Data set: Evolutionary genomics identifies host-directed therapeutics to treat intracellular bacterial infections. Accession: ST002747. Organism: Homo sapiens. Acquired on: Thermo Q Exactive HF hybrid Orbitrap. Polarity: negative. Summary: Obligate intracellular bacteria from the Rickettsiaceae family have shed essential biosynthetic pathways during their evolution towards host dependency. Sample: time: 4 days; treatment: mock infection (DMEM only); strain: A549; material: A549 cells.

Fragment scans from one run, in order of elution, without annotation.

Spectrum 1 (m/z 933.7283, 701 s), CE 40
741.609|100 / 873.706|27 / 301.786|11 / 298.312|8 / 390.269|7

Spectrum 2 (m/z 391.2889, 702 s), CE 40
59.013|100

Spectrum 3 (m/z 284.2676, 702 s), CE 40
284.268|100 / 61.987|5 / 71.937|3

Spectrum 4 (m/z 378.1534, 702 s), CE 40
61.987|100 / 378.152|45 / 221.155|45 / 293.178|35 / 220.146|34 / 236.105|31 / 301.786|23 / 96.959|12 / 136.087|12

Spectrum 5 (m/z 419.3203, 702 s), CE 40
59.012|100 / 255.233|47 / 301.778|44 / 131.837|24 / 270.164|20 / 77.997|18

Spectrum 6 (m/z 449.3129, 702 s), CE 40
301.792|100 / 236.136|45 / 61.987|41 / 384.411|41 / 187.218|40 / 69.982|39 / 171.826|37

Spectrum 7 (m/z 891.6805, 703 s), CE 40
699.562|100 / 741.607|75 / 301.801|64 / 831.656|59 / 434.245|49 / 374.452|47

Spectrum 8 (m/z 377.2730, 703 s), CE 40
301.793|100 / 129.087|48 / 237.013|45 / 258.210|45 / 176.986|40

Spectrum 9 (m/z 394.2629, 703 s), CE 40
61.987|100 / 59.013|38 / 312.172|29 / 309.173|28 / 301.778|22 / 158.048|11

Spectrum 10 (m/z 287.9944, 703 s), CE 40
59.013|100 / 203.973|14 / 227.974|8 / 61.987|6 / 271.743|4 / 229.292|4 / 155.023|4 / 154.010|3 / 101.005|3

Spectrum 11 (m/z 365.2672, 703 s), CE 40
283.265|100 / 59.013|24 / 297.153|21 / 61.987|13 / 365.269|11 / 301.801|10 / 54.990|7 / 187.843|7 / 55.976|6 / 86.016|6

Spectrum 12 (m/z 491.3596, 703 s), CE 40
301.805|100 / 215.126|88 / 77.102|78 / 56.085|75 / 55.083|74

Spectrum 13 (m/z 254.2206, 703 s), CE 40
254.220|100 / 237.753|7 / 235.219|7 / 59.081|6 / 120.849|6

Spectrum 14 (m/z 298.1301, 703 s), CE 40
184.043|100 / 60.974|37 / 166.032|19 / 183.012|14 / 184.015|10 / 251.281|6 / 74.933|6 / 202.963|5

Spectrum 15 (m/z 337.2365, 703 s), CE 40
255.233|100 / 59.013|22 / 96.959|21 / 337.241|18 / 87.048|9

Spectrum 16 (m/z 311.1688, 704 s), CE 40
311.169|100 / 183.011|40 / 184.019|3 / 301.811|3 / 197.027|2 / 216.009|2 / 301.768|2 / 170.004|1 / 61.987|1

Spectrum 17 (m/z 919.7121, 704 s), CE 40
741.603|100 / 301.807|25 / 709.755|22 / 873.716|21 / 752.774|20 / 299.106|20 / 610.102|19 / 401.081|18 / 83.887|16

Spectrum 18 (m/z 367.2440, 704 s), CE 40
301.781|100 / 202.986|28 / 328.740|25 / 106.055|21

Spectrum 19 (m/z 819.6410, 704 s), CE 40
627.521|100 / 759.619|72 / 301.789|35 / 436.722|27 / 454.552|27 / 507.303|24

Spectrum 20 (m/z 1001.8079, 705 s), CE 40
941.785|100 / 301.783|23 / 687.494|12 / 834.921|9 / 940.078|8

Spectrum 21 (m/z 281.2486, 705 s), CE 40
281.248|100 / 116.971|1

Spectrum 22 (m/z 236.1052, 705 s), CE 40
236.105|100 / 177.092|37 / 192.115|31 / 61.987|18 / 148.052|17 / 77.949|13 / 59.013|13 / 116.150|13 / 115.983|12 / 211.204|11

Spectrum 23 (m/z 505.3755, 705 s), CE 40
59.013|100 / 445.354|6 / 301.802|3

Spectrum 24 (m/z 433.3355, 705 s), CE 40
59.013|100 / 301.779|11 / 155.901|6 / 93.970|6 / 360.960|6 / 64.020|5 / 146.863|5

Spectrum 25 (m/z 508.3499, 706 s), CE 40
61.987|100 / 59.013|59 / 301.808|33 / 301.774|29 / 214.156|28 / 260.289|25

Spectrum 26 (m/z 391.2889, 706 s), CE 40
59.013|100 / 331.267|2

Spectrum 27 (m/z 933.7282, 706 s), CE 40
741.608|100 / 873.706|24 / 301.801|7 / 724.123|6 / 141.825|6 / 164.206|6 / 475.931|6 / 364.652|5 / 66.027|5 / 129.086|5

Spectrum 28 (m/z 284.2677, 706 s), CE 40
284.268|100 / 61.987|5 / 239.963|3

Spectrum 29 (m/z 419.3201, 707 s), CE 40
59.013|100 / 255.233|43 / 301.800|25 / 337.238|23 / 240.189|16 / 398.285|16 / 157.866|16 / 195.797|15 / 199.072|14 / 73.891|13

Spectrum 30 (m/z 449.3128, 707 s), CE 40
61.987|100 / 111.010|85 / 295.404|83 / 100.790|80 / 64.359|78 / 219.011|72 / 60.321|68

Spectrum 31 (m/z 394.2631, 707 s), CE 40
61.987|100 / 312.171|43 / 59.013|37 / 301.803|21 / 309.171|17 / 169.870|14 / 96.959|14 / 190.838|12 / 272.324|12 / 81.997|11 / 85.038|11

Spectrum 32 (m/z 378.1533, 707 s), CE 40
61.987|100 / 221.154|36 / 378.154|32 / 293.179|31 / 220.146|26 / 236.105|21 / 129.975|11 / 144.970|9 / 152.949|9

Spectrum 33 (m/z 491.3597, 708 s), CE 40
301.789|100 / 354.996|61 / 276.111|58 / 83.938|56 / 112.840|50

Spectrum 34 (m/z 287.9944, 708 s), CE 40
59.013|100 / 158.937|5 / 227.972|4 / 61.987|4 / 203.972|4 / 260.971|4 / 195.006|3 / 197.782|3

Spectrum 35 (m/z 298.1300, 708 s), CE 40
184.043|100 / 60.974|42 / 166.033|24 / 184.015|13 / 61.987|8 / 100.924|7

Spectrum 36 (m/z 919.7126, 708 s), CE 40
741.611|100 / 873.705|42 / 301.807|21 / 445.297|18 / 630.073|17 / 143.010|16 / 104.856|15

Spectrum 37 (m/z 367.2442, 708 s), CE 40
61.987|100 / 96.959|75 / 301.803|55

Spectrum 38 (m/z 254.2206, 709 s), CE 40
254.221|100 / 186.114|6 / 106.981|5 / 151.131|5

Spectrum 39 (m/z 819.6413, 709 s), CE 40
627.521|100 / 759.607|28 / 301.789|21 / 512.336|14 / 638.555|14 / 609.522|14 / 62.092|14 / 127.999|14 / 373.447|13 / 196.225|13

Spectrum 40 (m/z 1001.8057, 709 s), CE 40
941.788|100 / 687.488|10 / 301.787|7 / 467.887|6 / 362.118|6 / 675.832|6 / 113.966|5 / 81.102|5
